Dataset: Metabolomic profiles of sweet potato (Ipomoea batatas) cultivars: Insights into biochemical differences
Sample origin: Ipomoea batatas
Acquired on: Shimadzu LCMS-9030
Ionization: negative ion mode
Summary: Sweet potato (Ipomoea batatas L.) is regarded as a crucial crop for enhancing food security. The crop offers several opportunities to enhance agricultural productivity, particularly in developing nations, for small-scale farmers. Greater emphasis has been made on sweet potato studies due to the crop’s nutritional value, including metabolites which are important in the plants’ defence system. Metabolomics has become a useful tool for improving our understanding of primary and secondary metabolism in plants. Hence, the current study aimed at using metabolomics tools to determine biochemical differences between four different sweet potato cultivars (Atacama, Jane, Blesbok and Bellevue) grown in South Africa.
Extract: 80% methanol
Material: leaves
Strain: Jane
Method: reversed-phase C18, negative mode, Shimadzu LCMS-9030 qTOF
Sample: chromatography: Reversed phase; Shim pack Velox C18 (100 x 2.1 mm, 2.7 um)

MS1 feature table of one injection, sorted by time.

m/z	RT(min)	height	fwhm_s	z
477.1525	7.32	1.7e3	2	2
447.5249	7.32	1.9e3	8	-
503.1957	7.32	1.6e3	6	-
477.7370	7.32	1.3e3	6	3
446.0010	7.33	4.4e3	1	-
534.1644	7.33	3.7e3	6	1
559.2014	7.33	1.7e3	6	1
574.2093	7.33	1.6e3	7	-
433.7860	7.33	1.5e3	3	-
585.1550	7.33	1.4e3	6	-
516.1599	7.33	1.3e3	5	-
447.7166	7.33	1.1e3	2	-
278.2210	7.33	3.7e3	8	-
953.5665	7.33	2.3e3	6	1
923.5262	7.33	2.2e3	8	1
945.5084	7.33	1.8e3	7	-
962.3722	7.33	1.3e3	7	-
443.1352	7.33	1.3e3	3	-
528.1596	7.34	4.5e3	7	-
586.1636	7.34	2.2e3	10	1
279.1661	7.34	1.8e3	1	-
446.4490	7.34	1.6e3	10	-
545.0602	7.34	1.1e3	1	-
447.0690	7.34	2.3e3	10	-
447.5500	7.34	2.2e3	4	-
477.1729	7.34	2.1e3	2	-
447.6689	7.34	1.7e3	11	1
447.6927	7.34	1.7e3	10	-
447.3727	7.34	1.6e3	7	-
476.9113	7.34	1.6e3	5	-
152.9956	7.34	1.3e3	6	-
447.9541	7.34	1.2e3	8	-
477.1017	7.34	1.1e3	2	-
445.8531	7.34	4.5e3	6	-
446.7737	7.34	4.2e3	10	-
446.3945	7.34	4.0e3	11	-
446.8036	7.34	3.6e3	10	1
446.5219	7.34	3.5e3	10	-
446.3210	7.34	3.2e3	9	1
447.6098	7.34	2.0e3	11	-
961.3651	7.34	1.8e3	9	-
596.4065	7.34	1.4e3	3	-
544.2180	7.34	1.4e3	11	-
446.1728	7.35	4.4e3	8	2
446.7214	7.35	3.8e3	10	-
548.1670	7.35	2.5e3	10	-
894.4912	7.35	1.5e3	7	-
448.5123	7.35	1.1e3	9	-
446.0698	7.35	4.2e3	8	-
445.6213	7.35	3.9e3	8	-
446.4222	7.35	3.6e3	9	-
507.1465	7.35	3.5e3	8	-
446.6468	7.35	3.5e3	10	2
446.6269	7.35	3.4e3	13	-
446.5468	7.35	2.8e3	11	-
434.3353	7.35	1.8e3	4	-
446.9714	7.35	1.7e3	9	-
447.4974	7.35	1.6e3	11	-
477.2372	7.35	1.3e3	4	-
216.8538	7.35	1.3e3	4	-
575.2004	7.35	1.1e3	7	-
901.4635	7.36	4.3e3	7	1
446.6979	7.36	3.8e3	11	2
944.5061	7.36	3.5e3	6	-
841.4659	7.36	2.7e3	13	-
544.1676	7.36	2.4e3	10	-
447.0992	7.36	2.4e3	12	-
529.1619	7.36	1.6e3	8	-
442.2555	7.36	1.4e3	6	-
407.3468	7.36	1.3e3	4	-
407.3181	7.36	1.2e3	5	-
433.8393	7.36	1.1e3	3	-
446.3462	7.36	4.0e3	11	-
446.8369	7.36	3.1e3	9	-
974.4047	7.36	2.0e3	7	-
884.5085	7.36	1.9e3	5	-
482.3770	7.36	1.9e3	3	-
448.1149	7.36	1.6e3	9	-
447.7572	7.36	1.3e3	7	-
448.0135	7.36	1.3e3	9	-
482.4091	7.36	1.2e3	4	-
443.1580	7.36	1.1e3	2	-
447.4668	7.36	1.1e3	8	-
446.0980	7.37	4.2e3	7	-
949.4848	7.37	3.8e3	7	1
446.1462	7.37	3.3e3	8	-
600.1643	7.37	1.3e3	8	-
481.8124	7.37	1.1e3	6	-
446.5717	7.37	3.7e3	11	-
407.3320	7.37	2.7e3	3	-
446.8676	7.37	2.3e3	12	-
446.4684	7.37	2.0e3	10	-
476.3837	7.37	1.9e3	8	-
546.2959	7.37	1.7e3	4	-
890.4821	7.37	1.3e3	7	-
447.8820	7.37	1.1e3	8	-
443.5405	7.37	1.1e3	2	-
958.5457	7.37	3.3e3	5	1
447.0356	7.37	2.2e3	10	-
447.7264	7.37	2.1e3	3	-
